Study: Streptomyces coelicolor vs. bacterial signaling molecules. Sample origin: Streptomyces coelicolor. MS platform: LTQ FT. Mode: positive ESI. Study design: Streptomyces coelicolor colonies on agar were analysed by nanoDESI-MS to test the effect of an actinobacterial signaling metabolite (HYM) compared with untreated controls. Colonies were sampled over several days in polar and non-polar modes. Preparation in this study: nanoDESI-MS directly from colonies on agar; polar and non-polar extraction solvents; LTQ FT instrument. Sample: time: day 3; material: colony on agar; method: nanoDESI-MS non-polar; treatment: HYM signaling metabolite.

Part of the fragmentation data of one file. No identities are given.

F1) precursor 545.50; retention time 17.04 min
moz <- c(201.0873, 227.1859, 259.0909, 303.2860, 319.3318, 345.3503, 361.2727, 362.1772, 364.9671, 366.1843, 381.2246, 382.3163, 385.3020, 386.3597, 409.3161, 416.1407, 424.1456, 425.2728, 426.2215, 427.3775, 428.3198, 429.3225, 485.0909, 500.3150, 501.1348, 508.3168, 510.2262, 526.3226, 527.2943, 528.2793, 528.8088)
intensity <- c(22, 39, 2, 13, 26, 15, 100, 19, 12, 10, 4, 5, 100, 16, 4, 4, 13, 19, 7, 46, 5, 5, 2, 11, 11, 6, 5, 21, 48, 14, 6)

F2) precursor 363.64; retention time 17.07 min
moz <- c(118.0001, 182.9868, 198.0000, 201.1310, 217.0943, 217.9734, 219.1818, 229.8614, 244.1364, 245.2727, 246.1159, 247.1407, 248.0000, 249.1566, 273.0209, 319.1363, 320.2337, 327.2727, 331.0468, 344.1479, 345.1524, 346.2407)
intensity <- c(38, 37, 4, 10, 20, 18, 4, 8, 11, 4, 19, 9, 4, 32, 46, 25, 20, 4, 22, 55, 45, 100)

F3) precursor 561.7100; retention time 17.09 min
moz <- c(164.9660, 166.0803, 183.1750, 201.0424, 201.9736, 243.0358, 243.9882, 319.2147, 320.2153, 361.2099, 362.3267, 401.2590, 402.3040, 440.3161, 443.2025, 444.2758, 542.1821, 543.2326, 544.2849)
intensity <- c(3, 3, 5, 53, 6, 73, 10, 100, 15, 52, 6, 18, 3, 2, 81, 14, 3, 7, 4)

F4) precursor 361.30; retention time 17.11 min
moz <- c(161.1504, 201.1471, 243.1217, 244.0509)
intensity <- c(30, 55, 100, 10)

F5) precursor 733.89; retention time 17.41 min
moz <- c(372.2903, 373.8633, 396.2867, 441.2757, 460.8637, 480.3833, 483.1821, 485.9061, 486.6964, 582.2648, 596.2976, 635.8582, 705.7109, 714.2441, 716.1957, 716.8838)
intensity <- c(56, 77, 65, 77, 61, 53, 100, 98, 49, 60, 53, 52, 50, 79, 57, 77)

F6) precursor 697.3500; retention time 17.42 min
moz <- c(311.2674, 359.1904, 360.2607, 400.1382, 406.9555, 425.3679, 427.2652, 439.2227, 486.1982, 499.6895, 511.4149, 516.3557, 517.4108, 529.3250, 533.3685, 547.4711, 549.4639, 551.5480, 553.2691, 559.2044, 560.2710, 561.2335, 577.2776, 578.3226, 652.2889, 654.2844, 655.5184, 659.7075, 663.8510, 664.5912, 665.5721, 677.3497, 678.5068, 679.4454, 680.5190, 681.4295)
intensity <- c(85, 8, 100, 5, 5, 6, 16, 4, 10, 5, 4, 6, 5, 6, 6, 9, 41, 15, 8, 29, 7, 4, 17, 4, 16, 7, 13, 12, 12, 5, 12, 12, 41, 43, 33, 8)

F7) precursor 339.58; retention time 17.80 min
moz <- c(111.0007, 125.0756, 128.0121, 141.9783, 149.0551, 153.0785, 156.0369, 163.1582, 170.0822, 177.1529, 184.0548, 191.1463, 198.2095, 212.1205, 226.1498, 240.1964, 254.1580, 268.2330, 282.2164, 303.2953, 304.2685, 321.2502, 322.2263)
intensity <- c(2, 2, 3, 4, 4, 2, 4, 4, 4, 3, 5, 2, 6, 5, 6, 7, 6, 6, 6, 48, 15, 100, 27)

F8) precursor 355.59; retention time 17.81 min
moz <- c(125.0961, 235.2287, 253.2777, 267.0135, 312.2590, 319.2631, 320.3395, 324.3606, 336.2843, 337.2090, 338.3171, 339.3333)
intensity <- c(2, 2, 3, 2, 3, 24, 8, 3, 44, 100, 27, 2)

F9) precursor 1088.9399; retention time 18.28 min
moz <- c(918.3135, 928.9052, 942.9052, 951.0123, 975.6367, 983.2908, 997.8190, 1004.5493, 1005.6342, 1015.7512, 1034.3461, 1038.1735, 1039.2257, 1045.6316, 1046.9111, 1047.5369, 1051.6221, 1053.3588, 1057.9385, 1059.2209, 1060.1896, 1061.4623, 1063.0582, 1066.9417, 1068.2856, 1068.9158, 1069.4795, 1070.7529, 1071.6044, 1072.2487, 1073.2660, 1074.2708, 1075.4091)
intensity <- c(12, 13, 15, 15, 14, 15, 22, 17, 14, 20, 25, 44, 12, 14, 12, 20, 14, 17, 18, 18, 16, 13, 37, 100, 50, 17, 23, 95, 27, 17, 59, 22, 12)

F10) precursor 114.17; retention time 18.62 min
moz <- c(67.9404, 68.9799, 69.9534, 71.0084, 71.9434, 79.9388, 81.9971, 84.0141, 84.9681, 85.9794, 94.9372, 95.9297, 96.8591, 100.8688, 102.9188)
intensity <- c(13, 20, 3, 11, 8, 3, 2, 8, 7, 23, 34, 100, 33, 3, 8)

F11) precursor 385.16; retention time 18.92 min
moz <- c(139.9202, 202.9876, 203.9728, 204.9234, 270.0746, 366.1674, 367.1871)
intensity <- c(15, 100, 96, 3, 3, 11, 9)

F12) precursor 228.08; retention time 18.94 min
moz <- c(84.0134, 95.8902, 97.9081, 151.9055, 168.0696, 168.9929, 175.1250, 182.0285, 183.0909, 193.0725, 208.9754, 210.0400, 211.0379)
intensity <- c(8, 6, 4, 10, 3, 8, 3, 3, 2, 6, 39, 100, 70)

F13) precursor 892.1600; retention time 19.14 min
moz <- c(344.3636, 395.2727, 553.4937, 554.5338, 639.2728, 829.8182, 847.6028, 858.6364, 874.0380, 874.9578, 880.9907)
intensity <- c(3, 4, 92, 100, 4, 4, 24, 3, 8, 8, 16)

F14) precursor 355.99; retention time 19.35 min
moz <- c(225.9938, 267.0043, 279.1351, 282.3418, 285.0796, 287.0918, 296.2733, 297.2305, 302.3244, 310.2905, 311.1330, 312.1717, 321.1634, 323.1729, 324.1347, 337.3479, 338.2364, 339.2248)
intensity <- c(5, 6, 3, 7, 4, 5, 6, 5, 3, 8, 3, 6, 3, 10, 2, 69, 100, 36)

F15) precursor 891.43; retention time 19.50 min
moz <- c(526.1376, 553.4962, 643.3296, 692.2289, 728.5146, 731.3173, 751.6846, 765.3653, 766.4975, 776.5862, 806.1805, 830.7790, 842.3097, 846.4121, 852.5475, 857.4607, 858.1285, 860.3179, 864.5036, 865.4622, 867.0466, 871.5864, 872.1852, 872.7058, 873.6514, 880.4026)
intensity <- c(14, 100, 40, 19, 49, 18, 13, 17, 17, 13, 19, 15, 14, 22, 45, 21, 26, 21, 55, 22, 21, 67, 18, 35, 54, 49)

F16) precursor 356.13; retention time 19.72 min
moz <- c(197.0576, 227.0414, 242.1368, 267.1422, 281.0444, 282.2928, 284.8979, 287.1743, 288.2195, 296.2234, 297.0426, 299.2281, 300.0909, 302.2811, 309.2265, 311.2242, 320.3877, 323.3484, 324.1733, 326.9532, 337.3309, 338.2160, 339.1407)
intensity <- c(7, 4, 4, 7, 3, 18, 6, 9, 33, 8, 9, 4, 2, 7, 3, 3, 33, 14, 11, 6, 85, 100, 59)

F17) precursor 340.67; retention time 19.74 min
moz <- c(142.1058, 164.1164, 198.1412, 199.1469, 227.2540, 240.1722, 241.2450, 255.3153, 269.2952, 283.3018, 304.2657, 305.3447, 321.2771, 322.2676, 323.2641)
intensity <- c(2, 2, 2, 3, 4, 3, 5, 4, 5, 3, 44, 7, 3, 100, 14)

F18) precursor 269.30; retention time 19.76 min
moz <- c(149.0495, 155.0570, 157.0000, 171.1396, 213.1377, 221.1273, 233.1878, 234.2417, 252.1959)
intensity <- c(13, 9, 3, 10, 13, 10, 26, 38, 100)

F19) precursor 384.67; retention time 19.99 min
moz <- c(139.9939, 202.9416, 203.9609, 352.2355, 365.1096, 366.0599, 367.2313)
intensity <- c(30, 87, 100, 2, 8, 14, 6)

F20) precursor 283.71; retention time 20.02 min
moz <- c(114.1426, 135.9858, 140.1852, 150.0463, 151.0136, 151.9890, 153.9579, 156.1053, 163.0993, 166.1274, 169.0300, 169.9957, 172.1432, 193.0382, 200.1362, 213.1357, 219.0401, 220.0377, 221.1347, 223.2306, 224.2201, 226.2340, 238.0682, 239.0798, 240.0474, 242.2348, 247.1870, 248.1021, 250.1621, 251.2379, 253.1811, 265.1393, 266.1653, 267.3036, 274.0757, 274.7648)
intensity <- c(2, 5, 3, 2, 12, 4, 2, 4, 4, 7, 10, 9, 2, 100, 3, 3, 53, 6, 2, 2, 2, 2, 7, 4, 7, 2, 8, 10, 20, 20, 12, 93, 53, 16, 60, 5)

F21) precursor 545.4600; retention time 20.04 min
moz <- c(185.0490, 201.1324, 227.1703, 264.1877, 267.2515, 292.1390, 293.1842, 303.2266, 304.3230, 345.3565, 361.2193, 382.2128, 385.2900, 415.1356, 416.3210, 424.2744, 425.2550, 426.3861, 427.2755, 429.2352, 431.3185, 460.6702, 480.0218, 483.2830, 484.0916, 499.3063, 500.1447, 501.2845, 503.4536, 508.1932, 512.5182, 513.4462, 514.4506, 526.2682, 527.3165, 528.3184)
intensity <- c(7, 11, 8, 6, 9, 5, 25, 14, 5, 5, 59, 14, 58, 6, 10, 29, 12, 10, 13, 8, 6, 6, 9, 11, 5, 5, 17, 7, 7, 10, 9, 100, 12, 48, 44, 13)

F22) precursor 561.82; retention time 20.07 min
moz <- c(165.1230, 183.1889, 201.0896, 243.1077, 319.1322, 320.1884, 361.2129, 362.2354, 401.2116, 443.1885, 444.2717, 525.2563, 542.2302, 543.2117)
intensity <- c(2, 3, 46, 66, 100, 4, 55, 3, 21, 73, 4, 3, 3, 8)

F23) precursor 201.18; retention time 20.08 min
moz <- c(83.9479, 99.9659, 102.0782, 117.9697, 121.9945, 137.0922, 138.0044, 140.1308, 154.0849, 155.0957, 165.0010, 166.0026, 183.1093, 184.0889)
intensity <- c(28, 21, 4, 4, 5, 7, 10, 2, 100, 4, 74, 4, 52, 8)

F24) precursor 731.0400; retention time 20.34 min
moz <- c(283.1287, 284.2175, 305.2346, 319.2311, 320.2605, 329.3651, 401.2290, 402.2876, 411.3319, 412.3642, 425.2068, 484.3067, 519.3394, 529.4006, 530.4270, 611.3482, 612.4460, 625.4750, 686.2571, 711.4996, 712.4500)
intensity <- c(3, 2, 2, 83, 7, 2, 43, 4, 67, 8, 3, 4, 26, 73, 8, 100, 10, 3, 2, 7, 4)

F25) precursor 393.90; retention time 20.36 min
moz <- c(120.1278, 134.1447, 148.1504, 160.1557, 161.1528, 175.1316, 222.2103, 224.2364, 226.2381, 238.1791, 239.2024, 240.1935, 252.2049, 253.1971, 254.1517, 266.2041, 278.2556, 280.2523, 281.2036, 292.2567, 294.2880, 295.2307, 296.2034, 306.2441, 308.2605, 320.3116, 334.2405, 336.2896, 360.3134, 361.2974, 362.3557, 375.3015, 376.2939, 377.2618, 378.2706, 379.3736)
intensity <- c(4, 2, 2, 3, 9, 15, 3, 2, 3, 42, 21, 3, 32, 16, 3, 3, 3, 4, 5, 3, 4, 17, 4, 4, 4, 4, 3, 3, 6, 3, 9, 5, 3, 44, 13, 100)

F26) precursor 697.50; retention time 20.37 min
moz <- c(430.1323, 439.1811, 440.2997, 446.4530, 456.1818, 470.0909, 479.3666, 481.3157, 491.0909, 514.3636, 537.3198, 551.6343, 557.5059, 560.3915, 561.3234, 564.4545, 578.3669, 581.5455, 586.5040, 614.8172, 624.0909, 641.5455, 649.3052, 652.2255, 653.3171, 654.3652, 655.3943, 660.5045, 666.4546, 678.2720, 679.2010, 680.0569, 680.7087, 681.4282, 682.4103)
intensity <- c(13, 35, 38, 20, 5, 5, 15, 13, 5, 5, 12, 18, 22, 47, 12, 6, 22, 5, 11, 21, 5, 6, 16, 28, 11, 48, 100, 13, 5, 51, 40, 55, 52, 40, 13)

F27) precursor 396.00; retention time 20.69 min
moz <- c(119.9287, 161.0785, 162.0294, 174.9722, 176.1122, 219.1324, 220.0836, 222.1014, 223.1003, 227.0054, 233.1891, 237.9977, 239.0503, 240.0336, 241.0901, 252.0889, 253.1219, 254.1716, 281.0011, 309.1966, 337.1578, 351.2560, 363.1612, 378.1766, 379.2944, 380.2562, 381.2489)
intensity <- c(3, 5, 3, 2, 2, 3, 3, 3, 3, 2, 3, 12, 29, 11, 3, 9, 15, 9, 2, 3, 3, 3, 10, 11, 9, 100, 13)

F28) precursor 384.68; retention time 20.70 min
moz <- c(139.9664, 202.9686, 203.9809, 237.1073, 252.1292, 266.1841, 267.0644, 269.1228, 270.2869, 295.2400, 315.3264, 323.0833, 324.2370, 325.1541, 339.1437, 340.0749, 365.1905, 366.1730, 367.1959, 368.2407, 375.2711)
intensity <- c(33, 79, 100, 2, 3, 2, 4, 7, 3, 2, 3, 2, 3, 3, 9, 5, 18, 25, 14, 5, 2)

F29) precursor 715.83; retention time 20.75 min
moz <- c(283.0452, 302.1301, 315.2217, 319.1389, 320.1241, 321.2611, 379.2261, 397.2368, 398.1299, 401.2316, 402.3660, 422.4745, 484.3924, 502.2465, 514.3960, 515.4689, 516.6091, 519.2583, 596.0449, 596.5676, 597.3185, 598.3298, 601.5446, 671.4158, 672.2362, 697.3816, 697.9662, 698.4706, 705.2877)
intensity <- c(4, 2, 2, 100, 16, 3, 3, 83, 16, 53, 16, 4, 2, 4, 3, 68, 7, 6, 5, 4, 96, 20, 2, 2, 7, 4, 4, 5, 2)
